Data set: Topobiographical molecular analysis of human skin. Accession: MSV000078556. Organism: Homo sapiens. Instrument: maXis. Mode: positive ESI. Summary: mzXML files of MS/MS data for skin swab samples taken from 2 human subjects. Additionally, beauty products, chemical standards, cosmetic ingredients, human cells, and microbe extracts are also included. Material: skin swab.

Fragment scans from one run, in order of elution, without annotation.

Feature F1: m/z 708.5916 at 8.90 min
strong (>30%): 365.138 383.141 439.203 495.266 663.454 664.457
medium (5-30%): 251.048 327.079 363.177 366.141 384.146 440.205 441.201 496.274 551.321 607.393 608.393 665.465 706.518 706.610
weak (<5%): 220.206 269.245 270.255 297.132 340.931 423.270 573.450 705.567

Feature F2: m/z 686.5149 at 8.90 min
strong (>30%): 135.120 173.149 186.122 261.112 266.116 281.244 296.242 328.084 337.230 351.143 383.153 401.254 413.906 415.319 434.366 441.215 463.323 572.579 602.491 632.549 653.464 656.470 665.453 665.515 666.465 667.479 683.514 684.512

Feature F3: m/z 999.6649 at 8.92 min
strong (>30%): 337.105
medium (5-30%): 338.109 685.434 686.438
weak (<5%): 339.107 496.269 687.445

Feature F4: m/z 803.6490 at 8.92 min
strong (>30%): 141.114 495.267
medium (5-30%): 98.068 112.086 119.863 126.073 142.116 143.126 177.159 212.085 217.086 247.148 260.021 260.248 270.725 283.262 338.121 363.185 439.204 482.782 619.435 663.443 695.999 733.503 734.508 735.518 789.604 802.039

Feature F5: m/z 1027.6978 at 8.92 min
strong (>30%): 365.136
medium (5-30%): 366.139 685.436 686.436
weak (<5%): 243.097 367.143 495.262 496.280 664.460

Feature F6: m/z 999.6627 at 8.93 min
strong (>30%): 337.105
medium (5-30%): 338.107 685.434 686.439
weak (<5%): 339.113 687.444

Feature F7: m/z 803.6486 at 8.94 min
strong (>30%): 141.113
medium (5-30%): 112.089 118.095 165.089 244.159 260.094 283.265 294.216 439.202 440.198 454.361 495.266 496.265 518.305 551.336 552.326 607.385 612.425 733.509 734.505 735.505
weak (<5%): 201.123 210.155 225.014 464.161 496.327 552.185 765.371

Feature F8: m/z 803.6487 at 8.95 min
strong (>30%): 141.113
medium (5-30%): 112.087 142.115 215.145 283.260 439.195 495.268 551.320 663.460 664.448 733.508 734.513 735.515 765.384 801.665
weak (<5%): 98.072 142.083 233.072 233.190 239.050 337.225 477.353 496.265 547.030 563.312 622.547 767.372 799.608

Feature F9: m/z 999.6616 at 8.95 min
strong (>30%): 337.104
medium (5-30%): 338.107 685.437 686.436

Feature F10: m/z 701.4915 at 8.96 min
strong (>30%): 309.278 310.277
medium (5-30%): 104.102 121.061 138.101 157.125 159.113 163.078 164.077 207.036 214.153 231.199 250.202 251.051 255.208 260.198 267.190 283.259 285.862 337.094 347.277 356.787 473.858 539.517 568.436 638.558 645.376 697.578

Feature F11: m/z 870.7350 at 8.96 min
strong (>30%): 867.652 868.154 868.655 869.159
medium (5-30%): 115.114 117.090 173.153 174.158 231.198 233.172 234.173 243.178 251.184 255.242 291.212 297.276 347.286 372.241 429.273 601.441 790.570 868.392 869.000
weak (<5%): 116.113 185.130 298.742 328.224 868.939

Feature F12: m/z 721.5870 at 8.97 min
strong (>30%): 283.262 284.265 685.438
medium (5-30%): 125.046 135.115 175.130 179.189 200.945 215.183 233.181 241.220 269.254 269.719 273.184 281.255 282.250 292.197 345.243 375.227 393.248 411.389 416.311 485.345 525.195 645.683 663.451 719.388 720.054
